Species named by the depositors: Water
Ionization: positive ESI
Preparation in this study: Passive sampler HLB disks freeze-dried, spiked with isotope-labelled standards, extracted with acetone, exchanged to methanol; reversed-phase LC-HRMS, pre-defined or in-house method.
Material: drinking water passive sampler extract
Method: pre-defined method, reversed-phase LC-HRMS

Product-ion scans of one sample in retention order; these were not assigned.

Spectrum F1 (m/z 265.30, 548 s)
m/z | I
:-: | :-:
213.1244 | 41.2
185.1311 | 39.2
185.0948 | 42.7
175.1128 | 42.2
173.0919 | 46.1
171.1159 | 71.3
159.1168 | 51.5
159.1133 | 39.6
157.0992 | 100.0
156.0927 | 39.2
155.0841 | 42.9
147.0802 | 40.2
145.1035 | 43.7
145.1001 | 64.5
145.0950 | 44.5
143.0864 | 52.0
143.0814 | 61.9
133.0994 | 53.4
131.0843 | 66.7
129.0686 | 50.8
123.0762 | 45.2
119.0848 | 68.4
107.0852 | 52.2
105.0683 | 58.9
105.0654 | 66.4
93.0686 | 45.8
91.0510 | 47.3
55.0533 | 39.9

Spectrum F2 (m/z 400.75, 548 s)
m/z | I
:-: | :-:
399.2166 | 26.4
399.1802 | 30.0
395.1935 | 28.0
393.1672 | 25.9
389.1941 | 41.1
387.1833 | 41.7
385.1943 | 28.0
385.1695 | 29.3
383.2241 | 25.0
381.2480 | 100.0
377.1940 | 30.9
375.2118 | 42.7
375.1900 | 26.5
375.1737 | 30.4
373.1968 | 31.2
373.1697 | 58.5
323.2470 | 32.7
240.2333 | 29.4

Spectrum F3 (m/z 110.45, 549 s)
m/z | I
:-: | :-:
105.0669 | 3.7
103.9561 | 3.2
103.9518 | 2.8
103.0535 | 2.0
93.0659 | 2.1
93.0443 | 5.5
93.0402 | 3.1
91.0537 | 9.9
81.0680 | 2.6
80.9719 | 2.0
79.0533 | 7.5
77.0380 | 12.6
69.0447 | 2.4
69.0424 | 2.9
67.0541 | 7.1
66.0338 | 3.5
66.0304 | 2.1
65.0371 | 8.8
64.9251 | 7.3
62.9273 | 23.8
59.0717 | 27.2
58.0640 | 100.0
57.0321 | 2.0
55.0533 | 9.8
53.0389 | 2.5
53.0369 | 2.0
51.0219 | 6.1
50.0132 | 2.2

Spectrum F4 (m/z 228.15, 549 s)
m/z | I
:-: | :-:
145.1018 | 48.8
145.0984 | 67.5
143.0831 | 66.6
142.0757 | 50.7
141.0685 | 41.1
133.0978 | 55.5
131.0859 | 58.4
131.0811 | 38.4
129.0654 | 55.6
128.0594 | 58.0
121.0646 | 49.1
119.0833 | 100.0
115.0538 | 38.5
109.0979 | 45.3
107.0852 | 40.6
107.0823 | 59.9
105.0683 | 91.3
95.0838 | 53.7
93.0673 | 77.9
91.0537 | 77.3
91.0510 | 68.8
81.0680 | 51.6
79.0533 | 46.6
77.0368 | 41.2
67.0541 | 41.2
57.0682 | 99.2
55.0533 | 69.7
55.0512 | 50.0

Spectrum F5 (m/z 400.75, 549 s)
m/z | I
:-: | :-:
399.1746 | 22.4
391.2101 | 17.2
389.1913 | 24.0
389.1609 | 19.5
387.1778 | 20.3
385.1943 | 16.4
385.1640 | 21.1
382.2465 | 19.6
381.2508 | 100.0
381.2261 | 32.7
379.1951 | 15.5
377.2021 | 15.5
375.2172 | 15.4
375.1764 | 17.2
373.2104 | 17.5
373.1968 | 14.4
373.1588 | 20.2
323.2445 | 23.2
240.2333 | 26.8

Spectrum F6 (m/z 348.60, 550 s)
m/z | I
:-: | :-:
345.1736 | 3.3
345.1606 | 4.3
345.1554 | 3.3
338.2038 | 4.2
337.2080 | 5.2
337.2029 | 8.2
337.1951 | 7.5
337.1822 | 4.1
337.1745 | 3.3
308.2834 | 5.5
308.2785 | 9.1
308.2736 | 10.1
307.2737 | 57.4
263.2216 | 4.8
263.2171 | 6.3
263.2125 | 6.4
262.2273 | 5.8
262.2136 | 37.6
241.2418 | 6.2
241.2352 | 12.4
241.2309 | 11.2
240.2312 | 100.0
211.1126 | 3.3
175.1091 | 3.2
171.1122 | 3.2
126.0514 | 38.5
121.0630 | 3.3
57.0682 | 3.5

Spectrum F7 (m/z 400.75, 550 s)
m/z | I
:-: | :-:
399.1774 | 15.5
399.1382 | 11.1
391.2129 | 10.9
391.1712 | 12.3
389.1969 | 17.7
387.1695 | 15.3
385.1667 | 16.2
383.1857 | 10.7
382.2519 | 22.3
381.2481 | 100.0
381.2261 | 14.8
377.1967 | 12.6
375.2145 | 13.5
375.1873 | 10.9
373.2077 | 15.5
373.1941 | 17.3
373.1670 | 12.8
323.2420 | 18.1
240.2333 | 20.0
142.0288 | 14.1

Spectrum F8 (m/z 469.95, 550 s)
m/z | I
:-: | :-:
463.2356 | 46.9
459.2108 | 70.4
457.2305 | 51.9
457.2185 | 58.8
457.1945 | 68.2
455.2126 | 81.7
453.2260 | 50.5
453.1871 | 48.8
451.1841 | 45.9
447.2003 | 54.4
445.2135 | 46.6
443.2016 | 69.4
441.2119 | 49.7
439.2091 | 49.3
439.1708 | 100.0
435.1643 | 51.5

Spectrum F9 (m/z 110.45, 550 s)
m/z | I
:-: | :-:
105.0683 | 4.0
103.9532 | 4.7
103.0520 | 2.1
95.0851 | 2.2
93.0443 | 7.1
91.0536 | 6.7
91.0510 | 7.5
81.0680 | 2.0
80.0474 | 2.3
79.0532 | 5.8
77.0380 | 12.2
77.0356 | 11.6
70.0644 | 2.5
69.0435 | 2.2
67.0541 | 4.9
67.0495 | 2.3
66.0338 | 3.3
66.0303 | 2.5
65.0371 | 8.5
64.9262 | 4.9
64.9240 | 4.1
62.9273 | 24.7
59.0717 | 30.9
58.0640 | 100.0
55.0523 | 6.7
55.0179 | 1.9
53.0368 | 2.6
51.0219 | 7.0

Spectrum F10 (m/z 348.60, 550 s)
m/z | I
:-: | :-:
345.1709 | 5.5
345.1657 | 6.1
343.1942 | 4.2
337.2105 | 5.3
337.2053 | 11.3
337.1976 | 14.4
337.1718 | 4.1
333.1677 | 4.5
333.1626 | 4.5
329.1799 | 4.4
329.1748 | 3.9
329.1671 | 4.2
308.2759 | 14.6
308.2710 | 12.6
308.2661 | 8.2
307.2711 | 89.5
263.2147 | 8.8
263.2079 | 5.9
262.2136 | 66.1
241.2330 | 13.1
240.2311 | 100.0
157.0992 | 3.8
157.0957 | 4.1
131.0858 | 4.1
126.0514 | 55.8
123.0793 | 3.9
119.0848 | 3.8
95.0838 | 5.2

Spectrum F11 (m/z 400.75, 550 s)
m/z | I
:-: | :-:
399.1857 | 14.2
391.2044 | 16.6
389.2078 | 15.8
389.1884 | 18.2
387.1805 | 19.4
387.1722 | 19.3
387.1667 | 15.6
385.1914 | 16.7
383.1636 | 13.7
382.2545 | 24.1
382.2436 | 16.2
381.2507 | 100.0
377.1911 | 14.5
375.1844 | 16.7
375.1763 | 19.3
375.1682 | 13.7
373.2103 | 15.4
373.1994 | 23.4
373.1696 | 12.8
373.1560 | 12.6
323.2545 | 14.9
323.2495 | 18.3
323.2444 | 18.3
323.2394 | 18.7
240.2376 | 16.8
240.2332 | 25.2
240.2289 | 24.4
142.0254 | 18.2

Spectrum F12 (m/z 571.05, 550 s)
m/z | I
:-: | :-:
569.2809 | 18.3
563.2879 | 17.3
558.2483 | 21.8
557.2205 | 71.8
555.2440 | 18.0
551.2190 | 19.2
545.2205 | 22.9
541.2516 | 24.6
537.2518 | 20.2
531.2555 | 20.5
531.2231 | 22.5
529.2416 | 19.5
527.2026 | 21.4
525.2125 | 27.4
523.2261 | 22.1
519.2456 | 18.6
517.2578 | 19.8
517.2195 | 21.5
516.2430 | 43.5
515.2452 | 100.0
513.2238 | 22.0
513.2015 | 21.1
511.2602 | 17.4
